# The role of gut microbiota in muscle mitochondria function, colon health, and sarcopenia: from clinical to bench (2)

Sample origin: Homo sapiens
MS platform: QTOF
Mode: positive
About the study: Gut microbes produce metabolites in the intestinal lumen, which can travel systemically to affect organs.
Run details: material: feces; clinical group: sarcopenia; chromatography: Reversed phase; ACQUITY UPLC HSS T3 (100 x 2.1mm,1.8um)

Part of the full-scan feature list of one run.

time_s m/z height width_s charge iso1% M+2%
120 231.170 8.3e3 4 1 13 -
120 159.150 5.8e3 4 1 9 -
120 142.123 5.3e3 3 1 9 -
121 217.105 6.2e3 3 1 10 -
121 195.122 3.0e3 3 - - -
121 156.113 1.8e3 4 - - -
121 160.097 1.7e3 3 - - -
122 182.079 4.7e3 3 - - -
122 261.144 1.9e3 4 1 24 43
123 220.118 2.1e3 2 - - -
123 295.176 1.8e3 3 - - -
125 269.186 2.1e3 4 - - -
126 338.053 3.9e5 6 1 8 9
126 259.080 5.9e4 5 1 6 5
126 189.027 4.0e4 5 1 5 7
126 155.039 4.5e3 6 1 10 -
126 360.034 3.1e3 5 1 11 14
126 675.094 2.0e3 3 1 20 28
128 271.081 2.0e3 3 - - -
129 295.176 2.2e3 4 - - -
130 231.171 3.2e4 3 1 10 -
130 253.153 2.1e3 3 - - -
131 72.081 2.6e3 7 - - -
131 173.165 1.4e4 3 1 9 -
131 156.139 2.4e3 3 - - -
132 216.123 5.9e3 3 1 9 -
132 238.105 1.8e3 3 - - -
133 111.044 2.7e3 3 - - -
133 229.154 1.7e3 14 - - -
134 208.134 2.1e3 3 - - -
134 237.124 1.9e3 3 - - -
135 131.117 3.3e3 2 - - -
135 292.118 1.9e3 4 1 28 -
135 245.161 2.9e3 3 1 12 -
135 185.129 2.3e3 2 - - -
136 276.087 2.8e3 3 - - -
136 282.120 2.5e3 3 1 14 -
137 187.145 6.6e4 3 1 6 -
137 209.126 2.2e4 3 - - -
137 145.134 1.2e4 3 1 7 -
137 86.097 5.1e3 6 - - -
137 128.107 4.1e3 3 1 9 -
138 275.110 6.9e3 3 1 8 -
138 272.233 2.9e3 4 1 20 -
138 253.128 1.7e3 3 - - -
139 194.118 6.7e3 2 1 10 -
139 105.070 3.4e3 3 - - -
140 187.180 1.1e4 3 1 10 -
140 378.118 6.7e3 3 1 16 -
141 266.125 5.2e3 3 - - -
141 323.160 3.5e3 5 1 18 -
141 150.078 2.1e3 3 - - -
141 339.036 6.5e3 3 - - -
141 210.129 5.5e3 3 1 12 -
141 245.159 5.1e3 2 1 12 8
141 192.095 4.8e3 3 - - -
141 193.102 2.7e3 3 - - -
142 267.131 2.2e3 4 - - -
143 261.131 3.1e4 2 1 8 -
143 239.149 2.0e4 2 1 8 -
143 188.070 7.8e3 3 1 11 -
143 205.097 4.7e3 3 1 13 -
143 277.105 2.4e3 2 - - -
143 256.175 1.8e3 2 - - -
143 292.118 1.7e3 3 - - -
144 231.170 6.2e3 3 1 11 -
144 293.161 2.5e3 4 1 15 -
144 185.012 2.0e3 3 - - -
146 200.047 1.0e4 3 1 9 23
146 154.042 8.0e3 3 1 6 30
147 271.081 8.9e3 2 1 11 -
147 293.063 6.9e3 2 1 14 -
147 309.037 1.8e3 3 - - -
148 377.207 2.2e3 4 1 22 -
150 187.181 2.2e5 3 1 7 -
150 86.097 1.0e4 4 1 6 -
150 170.154 5.3e3 3 1 10 -
151 81.070 6.6e3 3 - - -
151 127.076 4.7e3 3 - - -
151 324.144 2.4e3 3 1 18 -
151 243.054 2.1e3 3 - - -
152 100.076 3.1e3 3 - - -
152 272.233 2.0e3 3 - - -
153 364.067 1.9e3 4 - - -
153 265.155 2.8e3 4 1 15 -
155 279.145 5.6e3 3 1 13 -
157 245.186 8.5e3 3 1 14 -
157 319.136 7.5e3 3 1 11 -
157 314.181 3.2e3 3 - - -
157 207.149 2.5e3 4 - - -
158 377.207 4.6e3 6 1 21 -
160 305.157 4.0e4 3 1 9 1
160 300.202 2.2e4 3 1 9 -
160 283.175 1.7e4 3 1 10 -
160 321.131 3.7e3 3 - - -
160 336.228 2.4e3 4 1 19 -
160 101.950 2.1e3 165 - - -
161 248.114 1.1e4 2 1 10 -
161 261.047 2.5e3 3 - - -
163 201.160 5.9e4 3 1 7 1
163 223.142 1.7e4 3 1 8 -
163 145.134 6.3e3 3 1 6 -
163 297.144 2.4e3 3 - - -
163 159.149 2.2e3 3 - - -
163 128.107 1.9e3 3 - - -
164 395.217 2.4e3 4 1 25 -
164 215.082 3.4e3 5 1 14 -
164 370.106 1.7e3 3 - - -
165 152.034 1.7e3 3 - - -
166 245.186 1.2e4 3 1 11 -
166 114.092 3.3e3 3 - - -
166 210.113 1.9e3 2 - - -
167 259.165 2.5e3 3 - - -
167 281.147 1.8e3 3 - - -
168 144.081 1.9e4 3 1 8 -
168 161.108 1.7e3 4 - - -
170 229.097 3.1e3 4 1 13 -
171 295.165 6.6e3 3 1 14 -
171 233.128 2.4e3 3 - - -
171 363.162 3.6e3 3 1 14 -
171 358.207 3.0e3 3 - - -
171 317.147 1.7e3 3 1 25 -
172 302.208 2.0e3 3 - - -
172 221.165 3.6e3 3 1 14 -
173 474.259 3.6e3 3 1 22 -
173 344.228 3.2e4 2 1 10 1
173 349.183 2.2e4 3 1 12 2
173 327.201 6.6e3 3 1 14 -
173 365.157 2.9e3 3 1 14 17
176 234.133 1.9e3 3 - - -
177 162.055 2.2e3 3 - - -
180 245.186 6.8e3 3 1 12 -
180 174.113 2.0e3 3 - - -
180 196.095 1.8e3 3 - - -
180 316.187 2.2e3 3 1 19 -
182 110.065 1.2e4 3 1 7 -
182 185.098 2.4e3 2 - - -
182 82.071 2.1e3 3 - - -
183 212.140 2.3e3 4 - - -
184 229.097 4.7e3 3 1 12 -
184 402.233 3.0e3 2 - - -
184 407.188 2.6e3 2 1 20 103
184 221.165 1.7e3 3 - - -
184 158.096 3.4e3 3 - - -
184 183.093 2.0e3 11 - - -
185 388.254 3.8e4 3 1 12 2
185 393.210 1.8e4 3 1 11 -
185 231.113 6.2e3 3 1 15 -
185 185.107 4.1e3 3 1 11 -
185 371.227 3.2e3 3 1 15 -
185 324.191 2.1e3 3 1 14 -
186 279.170 1.8e3 3 - - -
189 215.175 6.4e3 3 1 12 -
189 237.157 2.2e3 2 - - -
190 288.123 2.4e3 4 1 21 -
190 231.113 1.9e3 3 1 22 -
191 472.274 2.2e3 3 - - -
191 477.230 2.0e3 3 1 24 -
192 201.196 3.6e3 3 1 13 -
193 370.106 1.4e4 3 1 14 4
193 392.088 4.9e3 3 1 16 -
194 340.260 8.2e3 3 1 19 -
194 362.241 3.8e3 3 1 22 -
194 212.140 7.1e3 3 1 11 -
194 446.259 2.8e3 3 1 21 -
194 451.214 2.1e3 3 1 19 -
195 432.281 5.5e4 2 1 13 2
195 437.235 2.2e4 2 1 13 2
195 453.209 3.2e3 3 1 17 -
195 415.254 2.1e3 3 - - -
195 256.166 1.1e4 3 1 10 -
195 215.175 7.3e3 3 1 11 -
195 237.157 2.8e3 3 - - -
196 458.265 6.8e3 6 1 23 -
196 274.144 1.1e4 3 1 16 -
199 235.182 8.5e5 4 1 12 1
199 86.097 4.1e4 4 1 3 -
199 257.163 3.8e3 3 1 16 -
200 516.300 4.0e3 3 1 22 -
200 521.256 4.0e3 3 1 24 -
203 476.307 7.8e4 2 1 13 2
203 481.262 2.9e4 2 1 12 3
203 497.235 4.1e3 2 1 19 -
203 490.285 2.5e3 3 1 20 -
203 495.240 1.7e3 3 - - -
204 370.107 1.6e4 3 1 12 3
204 392.088 6.1e3 3 1 12 -
205 386.238 1.6e3 3 - - -
206 184.144 2.4e3 4 - - -
207 342.202 1.9e3 3 1 24 -
208 560.327 1.1e4 3 1 21 5
208 565.282 7.6e3 2 1 22 -
209 330.202 2.5e3 3 1 16 -
211 520.333 8.5e4 2 1 14 2
211 525.288 2.6e4 2 1 16 2
211 541.261 4.1e3 2 1 21 -
212 426.136 2.0e4 3 1 13 -
212 245.186 1.9e3 6 - - -
212 321.217 4.2e3 3 1 18 -
212 146.060 2.5e3 3 - - -
